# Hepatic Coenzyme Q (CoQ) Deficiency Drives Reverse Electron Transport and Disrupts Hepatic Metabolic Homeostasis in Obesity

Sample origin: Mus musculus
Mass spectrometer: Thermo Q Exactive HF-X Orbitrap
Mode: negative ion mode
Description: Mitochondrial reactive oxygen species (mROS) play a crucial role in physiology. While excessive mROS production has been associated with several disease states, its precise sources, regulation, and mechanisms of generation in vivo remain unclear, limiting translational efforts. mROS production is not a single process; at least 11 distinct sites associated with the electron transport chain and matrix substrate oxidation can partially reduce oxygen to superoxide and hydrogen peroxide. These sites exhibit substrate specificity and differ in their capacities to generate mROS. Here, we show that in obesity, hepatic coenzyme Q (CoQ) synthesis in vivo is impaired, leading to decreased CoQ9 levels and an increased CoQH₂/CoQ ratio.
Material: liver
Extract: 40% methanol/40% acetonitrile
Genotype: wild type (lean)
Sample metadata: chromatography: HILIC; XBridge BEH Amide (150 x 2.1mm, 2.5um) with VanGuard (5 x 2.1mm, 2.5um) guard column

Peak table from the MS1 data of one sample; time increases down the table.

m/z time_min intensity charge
173.958 7.12 6.2e4 -
215.950 7.12 5.6e4 -
352.946 7.12 5.6e4 -
280.957 7.12 5.4e4 -
317.889 7.12 5.3e4 -
294.904 7.12 5.0e4 -
101.024 7.12 4.5e4 -
297.937 7.12 4.2e4 -
181.917 7.12 4.2e4 -
362.960 7.12 3.8e4 -
222.036 7.12 3.6e4 -
304.918 7.12 3.5e4 -
392.938 7.12 3.1e4 -
317.922 7.12 3.1e4 -
180.935 7.12 3.0e4 -
301.907 7.12 2.9e4 -
294.887 7.12 2.8e4 -
334.896 7.12 2.6e4 -
198.954 7.12 2.5e4 -
299.878 7.12 2.5e4 -
386.921 7.12 2.5e4 -
202.982 7.12 2.4e4 -
440.814 7.12 2.3e4 -
305.081 7.12 2.2e4 -
245.997 7.12 2.2e4 -
159.887 7.12 2.1e4 -
458.825 7.12 2.0e4 -
319.918 7.12 1.8e4 -
400.892 7.12 1.8e4 -
214.985 7.12 1.8e4 -
134.973 7.12 1.8e4 -
261.952 7.12 1.8e4 -
200.054 7.14 1.9e5 1
158.044 7.14 7.0e4 -
202.033 7.14 3.7e4 -
116.973 7.14 2.5e4 -
328.000 7.14 2.1e4 -
264.926 7.16 2.2e4 -
254.961 7.16 2.0e4 -
232.979 7.19 3.5e4 -
214.798 7.19 3.1e4 -
182.989 7.19 2.4e4 -
101.061 7.21 2.0e5 -
196.994 7.21 1.2e5 -
78.966 7.21 9.8e4 -
259.091 7.21 5.6e4 -
256.922 7.21 5.4e4 -
346.929 7.21 4.7e4 -
238.757 7.21 3.4e4 -
212.800 7.21 3.3e4 -
175.953 7.21 2.8e4 -
224.948 7.21 2.3e4 -
299.912 7.21 2.2e4 -
286.102 7.23 1.6e5 -
273.008 7.23 1.1e5 -
71.014 7.23 5.9e4 -
355.011 7.23 4.3e4 -
176.817 7.23 4.1e4 -
189.088 7.23 3.9e4 -
296.008 7.23 3.1e4 -
72.009 7.23 3.0e4 -
276.001 7.23 2.5e4 -
85.008 7.23 2.2e4 -
173.082 7.23 2.2e4 -
228.205 7.23 1.9e4 -
284.915 7.23 1.8e4 -
145.093 7.25 8.7e4 -
214.049 7.25 8.6e4 -
157.873 7.25 4.5e4 -
306.083 7.25 2.2e4 -
265.021 7.25 2.2e4 -
125.036 7.27 1.6e5 -
395.116 7.27 1.0e5 -
325.014 7.27 5.8e4 -
363.102 7.27 5.6e4 -
206.984 7.27 5.6e4 -
643.198 7.27 5.2e4 -
84.045 7.27 4.5e4 -
417.098 7.27 4.3e4 -
314.110 7.27 4.3e4 -
261.003 7.27 4.2e4 -
557.150 7.27 3.7e4 -
182.922 7.27 3.4e4 -
315.117 7.27 3.2e4 -
135.929 7.27 3.1e4 -
384.982 7.27 3.1e4 -
142.999 7.27 2.9e4 -
355.051 7.27 2.9e4 -
412.066 7.27 2.8e4 -
144.631 7.27 2.8e4 -
145.495 7.27 2.6e4 -
351.069 7.27 2.5e4 -
143.072 7.27 2.2e4 -
137.918 7.27 1.8e4 -
101.072 7.29 1.2e5 -
107.025 7.29 5.6e4 -
155.932 7.29 3.4e4 -
498.114 7.29 2.8e4 -
229.026 7.29 2.6e4 -
351.060 7.29 2.1e4 -
203.835 7.31 1.3e5 -
389.099 7.31 6.0e4 -
475.147 7.31 5.8e4 -
400.996 7.31 4.9e4 -
487.178 7.31 3.0e4 -
208.982 7.31 2.9e4 -
99.045 7.31 2.7e4 -
97.041 7.31 2.4e4 -
203.021 7.31 2.3e4 -
134.894 7.31 1.9e4 -
117.019 7.33 2.1e5 -
323.019 7.33 2.1e5 -
271.888 7.33 1.9e5 -
303.051 7.33 1.9e5 1
319.027 7.33 1.7e5 -
114.921 7.33 1.7e5 -
649.215 7.33 1.5e5 1
382.985 7.33 1.4e5 -
144.966 7.33 1.4e5 3
205.833 7.33 1.4e5 -
357.077 7.33 1.1e5 -
179.919 7.33 1.1e5 -
380.990 7.33 1.0e5 -
114.920 7.33 1.0e5 -
243.030 7.33 1.0e5 -
158.909 7.33 9.9e4 -
136.967 7.33 9.5e4 -
153.933 7.33 9.0e4 -
309.068 7.33 8.5e4 -
503.146 7.33 8.4e4 -
321.023 7.33 6.8e4 -
329.087 7.33 6.3e4 -
145.159 7.33 6.1e4 -
181.917 7.33 5.9e4 -
353.053 7.33 5.6e4 -
157.872 7.33 5.6e4 -
145.047 7.33 5.5e4 -
817.268 7.33 4.7e4 -
361.074 7.33 4.5e4 -
201.020 7.33 4.4e4 -
92.977 7.33 4.3e4 -
308.099 7.33 3.7e4 -
563.167 7.33 3.7e4 -
385.054 7.33 3.6e4 -
671.197 7.33 3.6e4 -
243.039 7.33 3.4e4 -
477.119 7.33 3.3e4 -
411.081 7.33 3.0e4 -
497.138 7.33 2.6e4 -
98.025 7.33 2.5e4 -
115.921 7.33 2.3e4 -
119.062 7.33 2.0e4 -
98.990 7.33 1.9e4 -
138.020 7.33 1.8e4 -
158.911 7.35 2.1e5 -
114.902 7.35 1.6e5 -
230.040 7.35 8.0e4 -
109.041 7.35 7.6e4 -
116.900 7.35 6.5e4 -
116.918 7.35 5.1e4 -
283.023 7.35 2.9e4 -
525.128 7.35 2.7e4 -
145.082 7.35 2.6e4 -
144.984 7.35 2.4e4 -
118.897 7.35 2.4e4 -
326.018 7.35 2.2e4 -
200.119 7.35 2.1e4 -
243.976 7.35 1.9e4 -
236.759 7.38 1.6e5 -
82.030 7.38 1.0e5 -
160.908 7.38 8.8e4 -
229.044 7.38 7.7e4 -
144.997 7.38 5.3e4 -
471.102 7.38 2.9e4 -
182.940 7.38 1.9e4 -
586.096 7.40 7.5e4 -
181.917 7.40 4.1e4 -
157.051 7.40 2.2e4 -
159.869 7.40 1.9e4 -
145.157 7.42 8.5e4 -
570.216 7.42 5.8e4 -
78.959 7.42 3.9e4 -
173.093 7.42 3.2e4 -
361.040 7.42 2.2e4 -
120.017 7.42 1.8e4 -
157.916 7.42 1.8e4 -
339.058 7.44 9.9e4 -
136.967 7.44 9.7e4 -
251.838 7.44 5.5e4 -
424.146 7.44 5.4e4 -
484.168 7.44 5.0e4 -
353.073 7.44 3.1e4 -
508.129 7.44 2.8e4 -
195.200 7.44 2.1e4 -
195.150 7.44 2.1e4 -
267.091 7.44 1.8e4 -
197.022 7.46 2.0e5 -
256.095 7.46 1.9e5 -
428.109 7.46 1.5e5 -
244.958 7.46 1.3e5 -
659.267 7.46 1.0e5 -
338.098 7.46 8.8e4 -
474.106 7.46 8.8e4 -
125.036 7.46 7.3e4 -
575.199 7.46 6.3e4 -
279.025 7.46 5.9e4 -
340.078 7.46 5.5e4 -
168.043 7.46 5.2e4 -
273.886 7.46 5.2e4 -
257.043 7.46 4.4e4 -
302.161 7.46 4.2e4 -
227.794 7.46 4.2e4 -
352.084 7.46 3.7e4 -
302.101 7.46 3.5e4 -
226.049 7.46 3.4e4 -
147.093 7.46 3.4e4 -
267.025 7.46 3.2e4 -
214.970 7.46 2.9e4 -
417.322 7.46 2.4e4 -
189.077 7.46 2.1e4 -
192.052 7.46 2.1e4 -
94.975 7.46 2.0e4 -
132.896 7.46 1.9e4 -
241.050 7.46 1.8e4 -
155.874 7.48 1.9e5 -
125.900 7.48 1.8e5 -
78.959 7.48 1.3e5 -
125.899 7.48 1.3e5 -
87.045 7.48 1.2e5 -
180.924 7.48 1.1e5 -
152.996 7.48 9.1e4 -
400.099 7.48 8.5e4 -
178.816 7.48 7.9e4 -
513.198 7.48 6.7e4 -
157.872 7.48 5.9e4 -
195.100 7.48 5.6e4 -
597.180 7.48 5.5e4 -
159.066 7.48 4.8e4 -
219.004 7.48 4.2e4 -
201.855 7.48 4.1e4 -
138.965 7.48 4.1e4 -
229.181 7.48 3.8e4 -
256.981 7.48 3.7e4 -
350.977 7.48 3.6e4 -
420.102 7.48 3.5e4 -
246.956 7.48 3.4e4 -
317.002 7.48 3.3e4 -
207.004 7.48 2.9e4 -
319.078 7.48 2.8e4 -
254.989 7.48 2.7e4 -
414.085 7.48 2.4e4 -
173.046 7.48 2.3e4 -
422.081 7.48 2.3e4 -
163.908 7.48 2.2e4 -
294.947 7.48 2.2e4 -
118.023 7.48 2.0e4 -
130.087 7.48 1.8e4 -
187.109 7.50 1.9e5 -
274.991 7.50 5.4e4 -
159.030 7.50 3.0e4 -
246.848 7.50 2.7e4 -
132.020 7.50 2.6e4 -
279.233 7.50 2.4e4 -
248.846 7.50 2.3e4 -
194.952 7.50 1.9e4 -
115.077 7.52 6.4e4 -
195.001 7.52 4.6e4 -
293.176 7.52 3.8e4 -
203.853 7.52 3.7e4 -
133.077 7.52 3.2e4 -
333.059 7.52 3.2e4 -
118.005 7.52 2.8e4 -
194.901 7.52 2.7e4 -
121.030 7.55 1.7e5 -
158.993 7.55 1.6e5 -
272.086 7.55 1.4e5 -
267.072 7.55 1.4e5 -
207.015 7.55 1.1e5 -
245.114 7.55 8.8e4 -
147.020 7.55 5.8e4 -
228.997 7.55 4.6e4 -
207.830 7.55 4.4e4 -
157.012 7.55 3.4e4 -
182.922 7.55 3.0e4 -
265.075 7.55 2.5e4 -
217.033 7.55 2.3e4 -
144.976 7.55 2.1e4 -
85.008 7.55 2.1e4 -
305.064 7.55 1.9e4 -
277.974 7.55 1.9e4 -
143.046 7.55 1.8e4 -
76.970 7.57 1.9e5 -
577.689 7.57 2.2e4 -
262.909 7.57 2.0e4 -
159.887 7.57 1.8e4 -
156.943 7.59 1.2e5 -
140.987 7.59 3.1e4 -
301.907 7.59 2.9e4 -
262.948 7.59 2.7e4 -
135.971 7.59 2.5e4 -
370.890 7.59 2.2e4 -
279.997 7.59 2.1e4 -
204.971 7.61 1.9e5 -
296.937 7.61 1.6e5 -
318.885 7.61 1.5e5 1
294.941 7.61 1.5e5 -
177.949 7.61 1.2e5 -
316.889 7.61 1.1e5 1
258.918 7.61 7.2e4 -
260.071 7.61 7.1e4 -
235.920 7.61 5.9e4 -
310.935 7.61 5.1e4 -
378.852 7.61 5.0e4 -
317.922 7.61 5.0e4 -
72.009 7.61 3.6e4 -
256.922 7.61 3.4e4 -
296.883 7.61 3.4e4 -
298.879 7.61 3.2e4 -
203.932 7.61 3.1e4 -
173.003 7.61 3.0e4 -
319.918 7.61 2.8e4 -
258.957 7.61 2.7e4 -
219.175 7.61 2.7e4 -
200.998 7.61 2.7e4 -
299.912 7.61 2.5e4 -
161.057 7.61 2.3e4 -
239.945 7.61 2.2e4 -
322.877 7.61 2.1e4 -
178.979 7.61 2.1e4 -
392.938 7.61 2.0e4 -
254.927 7.61 2.0e4 -
368.977 7.61 2.0e4 -
145.014 7.61 1.9e4 -
76.970 7.64 2.1e5 -
231.060 7.64 1.4e5 -
237.916 7.64 1.3e5 -
239.911 7.64 1.3e5 -
144.028 7.64 7.6e4 -
201.934 7.64 7.3e4 -
228.932 7.64 7.2e4 -
298.933 7.64 6.8e4 -
278.001 7.64 6.7e4 -
286.974 7.64 6.4e4 -
189.013 7.64 5.3e4 -
376.856 7.64 4.9e4 -
188.018 7.64 3.3e4 -
374.860 7.64 3.0e4 -
336.776 7.64 2.4e4 -
459.600 7.64 2.3e4 -
262.025 7.64 2.3e4 -
294.904 7.64 2.2e4 -
261.986 7.64 2.2e4 -
376.907 7.64 2.1e4 -
380.848 7.64 2.1e4 -
313.985 7.64 2.0e4 -
248.013 7.64 2.0e4 -
300.874 7.64 1.9e4 -
208.020 7.67 5.1e4 -
304.918 7.67 2.7e4 -
231.982 7.67 2.6e4 -
404.970 7.67 2.2e4 -
264.926 7.67 2.0e4 -
292.946 7.67 1.9e4 -
113.024 7.69 1.6e5 -
202.072 7.69 5.9e4 -
198.990 7.71 3.5e4 -
297.937 7.71 2.8e4 -
294.887 7.71 2.5e4 -
295.941 7.71 2.1e4 -
320.060 7.71 1.9e4 -
260.952 7.73 9.1e4 -
78.959 7.73 4.2e4 -
190.061 7.73 3.1e4 -
207.927 7.73 1.8e4 -
372.038 7.75 6.8e4 -
469.982 7.75 6.1e4 -
152.996 7.75 5.7e4 -
473.068 7.75 5.1e4 -
392.005 7.75 4.5e4 -
394.020 7.75 4.0e4 -
341.109 7.75 3.8e4 -
311.947 7.75 3.7e4 -
400.037 7.75 3.0e4 -
423.998 7.75 3.0e4 -
401.130 7.75 2.7e4 -
276.023 7.75 2.5e4 -
341.073 7.75 2.3e4 -
382.100 7.75 2.0e4 -
175.061 7.75 1.9e4 -
270.006 7.75 1.9e4 -
451.086 7.78 2.1e5 -
99.009 7.78 1.8e5 -
318.034 7.78 1.7e5 -
429.104 7.78 1.7e5 -
430.073 7.78 1.5e5 -
408.091 7.78 1.3e5 -
556.165 7.78 1.3e5 -
378.055 7.78 1.1e5 -
388.014 7.78 1.1e5 -
85.030 7.78 7.1e4 -
